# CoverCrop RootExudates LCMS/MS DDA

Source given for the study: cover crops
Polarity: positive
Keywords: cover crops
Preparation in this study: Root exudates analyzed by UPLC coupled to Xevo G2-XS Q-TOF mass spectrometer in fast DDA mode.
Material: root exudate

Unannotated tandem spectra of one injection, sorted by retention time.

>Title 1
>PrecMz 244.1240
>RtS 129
# M/Z,I
83.086,104
85.029,53
96.045,1000
97.029,227
112.113,87
115.036,54
115.043,69
127.039,89
144.066,286
162.078,69
178.125,81
226.144,177

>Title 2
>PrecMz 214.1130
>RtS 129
# M/Z,I
55.056,140
72.043,255
72.048,229
73.051,45
83.087,351
85.029,570
86.061,68
98.094,47
98.100,72
114.056,1000
115.039,73
115.064,61
132.064,368
132.074,122
196.132,86

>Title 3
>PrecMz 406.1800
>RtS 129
# M/Z,I
144.066,106
162.075,63
226.145,52
244.154,1000
245.157,86

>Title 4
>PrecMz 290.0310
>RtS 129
# M/Z,I
101.016,122
116.053,259
118.066,106
127.007,297
134.063,159
141.054,138
144.033,162
144.043,1000
144.054,165
159.057,193
171.053,214
186.070,544
187.062,130
200.076,216
203.031,585
211.114,107
227.026,149
244.050,647
244.058,979
245.067,143
245.077,218
273.034,130

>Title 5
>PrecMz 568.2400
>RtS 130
# M/Z,I
178.124,469
190.123,124
208.136,170
226.145,185
226.157,52
244.156,877
245.162,117
262.167,450
263.172,51
370.183,52
388.197,50
406.207,124
532.240,112
550.252,1000
551.258,184

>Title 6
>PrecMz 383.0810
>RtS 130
# M/Z,I
142.153,54
145.076,318
145.084,76
146.075,45
152.044,94
157.076,55
157.086,67
162.058,46
185.069,401
185.078,141
186.084,59
187.090,63
213.065,1000
214.071,77
214.145,53
227.081,45
231.076,88
231.086,92
238.119,58
257.096,64
321.097,62
321.119,85

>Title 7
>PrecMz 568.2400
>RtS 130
# M/Z,I
178.123,410
190.124,154
208.130,76
208.139,88
226.145,187
228.161,47
244.155,1000
245.152,54
245.162,41
262.165,400
263.167,55
370.185,61
388.188,42
388.203,48
406.203,75
532.233,111
550.249,950
551.256,213

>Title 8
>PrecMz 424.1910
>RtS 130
# M/Z,I
112.114,41
226.147,81
244.155,1000
245.159,101
262.165,98
406.207,506
407.212,77

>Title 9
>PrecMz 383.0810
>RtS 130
# M/Z,I
145.073,187
145.083,376
157.083,257
170.082,45
185.068,342
185.078,76
187.089,104
211.047,61
213.067,1000
214.073,74
225.064,56
227.081,129
231.076,116
249.052,43
252.075,57
321.110,315
339.124,49
365.177,89

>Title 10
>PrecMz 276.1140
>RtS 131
# M/Z,I
71.016,91
83.087,56
96.044,349
97.026,77
97.034,98
112.037,59
112.043,146
129.020,51
130.051,128
131.034,101
140.034,78
141.019,54
141.027,50
158.047,615
176.056,1000
177.056,81
178.128,140
240.122,194
241.132,58
249.006,76
258.134,947
259.143,136

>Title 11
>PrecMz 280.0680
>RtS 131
# M/Z,I
74.025,87
96.047,52
113.034,52
119.038,54
122.068,52
123.085,102
130.037,63
133.071,65
134.066,162
136.066,89
151.093,104
155.968,56
174.063,126
176.915,56
201.044,308
201.059,194
201.998,71
202.048,1000
203.056,104
220.095,65
221.058,82
235.146,182

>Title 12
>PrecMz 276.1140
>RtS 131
# M/Z,I
70.031,41
71.012,42
83.084,128
96.047,403
97.030,102
97.040,46
112.039,71
130.047,94
131.030,101
131.041,87
141.018,92
158.044,294
176.055,962
178.122,57
202.996,41
240.124,160
241.137,46
258.133,1000
259.137,83

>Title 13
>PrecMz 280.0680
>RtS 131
# M/Z,I
60.087,72
83.084,70
107.057,105
120.086,78
134.048,76
134.061,82
136.043,87
136.064,161
149.104,80
152.033,93
160.056,85
162.043,85
173.017,78
180.038,151
198.093,97
201.036,134
201.055,253
202.050,1000
206.001,91
235.147,177
250.132,95
270.036,80

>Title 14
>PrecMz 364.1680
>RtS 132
# M/Z,I
132.067,77
214.144,1000
215.148,53
232.154,237
346.188,182

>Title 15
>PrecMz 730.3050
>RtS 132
# M/Z,I
244.155,48
404.186,55
424.934,69
712.302,872
713.294,125
713.324,111
730.313,1000

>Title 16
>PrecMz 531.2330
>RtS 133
# M/Z,I
99.049,82
143.089,64
186.093,72
226.097,72
244.138,69
262.149,62
269.114,123
279.085,77
285.166,67
286.094,69
287.125,1000
287.135,325
309.101,62
370.185,252
375.129,69
432.133,95
441.221,118
449.182,85
451.494,108
453.219,100
514.247,134
515.166,69

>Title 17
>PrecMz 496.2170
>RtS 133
# M/Z,I
57.034,65
85.026,60
115.039,98
133.053,88
196.134,157
214.146,867
225.137,101
232.148,575
232.160,1000
233.160,63
316.136,81
325.117,76
364.188,101
364.207,69
396.131,90
406.210,97
407.456,49
437.129,79
477.955,54
478.099,57
478.228,224
479.233,150

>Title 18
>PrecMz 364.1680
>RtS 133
# M/Z,I
132.067,94
214.144,1000
215.148,72
232.154,242
346.186,170

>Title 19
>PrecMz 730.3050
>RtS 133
# M/Z,I
404.196,100
405.197,51
712.302,1000
713.302,178
730.314,934

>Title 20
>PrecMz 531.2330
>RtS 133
# M/Z,I
172.146,140
178.121,348
191.096,193
218.101,300
222.112,174
267.102,469
283.144,164
287.123,1000
299.994,174
324.054,184
340.174,179
369.183,145
370.176,242
370.192,351
370.204,436
400.212,222
453.219,208
497.197,213
498.209,251
513.278,193
514.219,261
514.242,275

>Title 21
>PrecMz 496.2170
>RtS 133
# M/Z,I
85.028,155
114.054,58
150.074,57
210.056,42
214.142,613
214.152,326
215.141,43
215.155,51
232.156,1000
232.178,57
233.162,157
243.143,43
346.661,55
360.176,41
362.196,46
456.153,53
478.206,68
478.234,477
479.225,61
479.244,100

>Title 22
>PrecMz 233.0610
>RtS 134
# M/Z,I
81.066,98
119.063,88
119.071,82
131.061,106
135.052,77
135.061,86
145.074,88
146.084,185
159.057,468
159.093,185
160.058,91
164.058,96
169.079,108
171.058,261
177.060,76
187.088,1000
188.093,201
203.083,87
204.089,271
205.097,625
205.107,140
215.087,300

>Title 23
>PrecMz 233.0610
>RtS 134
# M/Z,I
80.050,77
81.056,72
117.065,90
131.063,129
132.045,114
135.060,131
146.086,155
147.060,123
147.093,93
159.055,261
159.091,158
160.064,108
160.077,94
171.062,147
177.069,94
186.078,95
187.088,1000
198.079,86
204.091,363
205.094,353
205.104,240
215.080,143

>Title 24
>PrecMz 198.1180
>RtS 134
# M/Z,I
70.061,70
72.042,93
72.988,202
79.057,73
98.058,120
98.063,113
107.011,139
107.017,231
110.976,81
116.971,105
116.976,131
116.984,81
123.050,90
128.059,81
130.053,73
130.069,122
138.094,79
140.044,108
152.123,128
162.998,227
163.005,1000
177.021,111

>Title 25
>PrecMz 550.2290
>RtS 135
# M/Z,I
178.124,285
179.134,64
208.129,61
208.139,135
226.147,371
244.154,1000
245.157,51
307.181,45
370.178,72
370.195,199
388.197,147
406.208,145
532.237,128

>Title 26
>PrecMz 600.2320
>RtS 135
# M/Z,I
158.051,50
163.063,55
244.154,55
258.133,1000
259.138,44
262.164,94
276.145,855
277.145,175
277.158,58
406.221,64
420.185,230
438.197,180
438.210,139
439.213,92
485.053,44
502.249,80
510.609,48
564.220,110
564.248,61
582.245,636
582.290,64
583.237,97

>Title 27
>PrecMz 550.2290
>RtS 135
# M/Z,I
178.123,230
190.122,42
208.132,174
226.147,168
244.155,1000
245.162,44
370.187,108
388.198,107
406.210,119
532.243,110

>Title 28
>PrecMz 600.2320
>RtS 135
# M/Z,I
97.027,92
176.065,95
194.119,125
215.057,77
244.155,159
258.131,1000
259.136,146
276.144,670
276.155,224
319.282,84
370.167,135
402.178,112
420.194,157
438.197,154
438.211,259
514.354,69
564.234,92
571.331,77
582.241,745
583.242,307
583.276,112
600.233,715

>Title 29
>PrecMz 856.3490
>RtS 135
# M/Z,I
113.061,17
172.126,13
208.142,14
216.125,16
226.143,23
374.122,24
388.066,12
478.587,12
551.270,26
614.196,14
633.586,14
641.180,15
676.278,14
799.250,16
823.482,15
838.320,42
838.345,102
838.373,31
839.326,37
839.367,22
851.252,18
856.350,1000

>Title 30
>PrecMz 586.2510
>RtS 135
# M/Z,I
126.095,46
226.151,133
244.154,855
245.153,67
245.165,75
262.171,57
381.126,57
406.222,46
407.118,41
407.214,43
425.121,122
493.781,43
550.258,55
568.259,1000
569.268,101
